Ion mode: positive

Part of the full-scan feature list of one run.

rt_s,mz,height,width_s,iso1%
1014,682.645,4.3e1,6,-
1014,670.623,4.2e1,8,-
1014,589.541,3.5e1,8,-
1014,716.692,2.7e1,7,-
1014,498.504,2.6e1,8,-
1014,641.576,2.6e1,4,-
1014,713.667,2.0e1,4,-
1015,604.576,7.3e1,6,-
1015,607.595,5.6e1,13,-
1015,644.604,5.5e1,15,-
1015,649.637,5.2e1,10,-
1015,623.617,4.5e1,8,-
1015,640.585,4.3e1,7,-
1015,560.512,4.2e1,19,-
1015,714.673,4.2e1,12,-
1015,536.514,4.2e1,5,-
1015,724.677,3.1e1,10,-
1015,732.724,3.0e1,4,-
1015,492.450,2.5e1,4,-
1015,561.514,2.5e1,7,-
1015,584.617,2.2e1,5,-
1015,236.986,1.9e1,6,-
1015,660.637,7.0e1,19,-
1015,662.637,6.8e1,6,-
1015,624.634,6.8e1,11,-
1015,652.657,5.4e1,8,-
1015,686.648,4.4e1,7,-
1015,617.576,4.4e1,5,-
1015,588.547,4.3e1,11,-
1015,663.651,4.2e1,4,-
1015,577.539,4.1e1,5,-
1015,549.517,3.3e1,7,-
1015,215.126,2.8e1,6,-
1015,401.942,2.3e1,6,-
1015,304.976,2.2e1,12,-
1015,362.923,2.2e1,6,-
1015,469.931,2.1e1,6,-
1016,690.674,6.3e1,21,-
1016,664.666,6.2e1,4,-
1016,688.663,5.7e1,5,-
1016,595.581,4.8e1,4,-
1016,526.531,4.3e1,6,-
1016,603.555,4.1e1,8,-
1016,546.494,2.9e1,6,-
1016,510.504,4.3e1,4,-
1016,512.515,3.7e1,3,-
1016,509.492,1.9e1,5,-
1017,588.537,4.2e1,4,-
1017,635.627,3.9e1,3,-
1017,430.919,2.6e1,2,-
1017,712.671,2.4e1,3,-
1017,182.191,4.1e1,16,-
1017,471.340,2.3e1,4,-
1017,545.472,1.9e1,4,-
1018,952.598,3.8e1,5,-
1018,625.527,2.6e1,5,-
1019,184.169,2.9e1,3,-
1019,282.282,6.4e1,4,-
1019,212.199,5.4e1,3,-
1019,390.301,5.1e1,3,-
1019,1275.932,3.9e1,5,-
1019,1127.464,2.5e1,3,-
1019,296.291,2.3e1,4,-
1019,343.190,2.1e1,3,-
1020,376.320,7.9e1,4,-
1020,254.249,7.1e1,5,-
1020,240.234,6.2e1,5,-
1020,431.328,4.8e1,2,-
1020,198.188,4.4e1,3,-
1020,975.557,3.8e1,6,58
1020,211.166,3.6e1,5,-
1020,384.349,2.8e1,3,-
1020,209.156,2.8e1,5,-
1020,193.159,5.1e1,6,-
1020,175.150,4.2e1,6,-
1020,249.169,4.0e1,2,-
1020,221.177,3.3e1,4,-
1020,393.311,2.6e1,5,-
1021,211.172,4.1e1,5,-
1021,615.545,3.7e1,7,-
1021,443.340,2.0e1,3,-
1022,962.570,6.4e1,7,-
1022,631.582,4.2e1,7,-
1022,558.500,2.8e1,8,-
1022,546.495,2.7e1,4,-
1022,621.438,5.2e1,9,-
1022,391.290,2.9e1,6,-
1022,641.576,2.5e1,4,-
1023,664.667,7.2e1,2,-
1023,1027.560,6.6e1,9,69
1023,674.662,6.4e1,6,-
1023,574.536,4.1e1,8,-
1023,600.538,3.6e1,5,-
1023,182.187,2.9e1,4,-
1023,498.502,2.3e1,4,-
1023,650.649,7.8e1,34,-
1023,853.456,6.7e1,10,55
1023,621.603,6.0e1,5,-
1023,526.528,4.0e1,4,-
1023,583.607,2.9e1,5,-
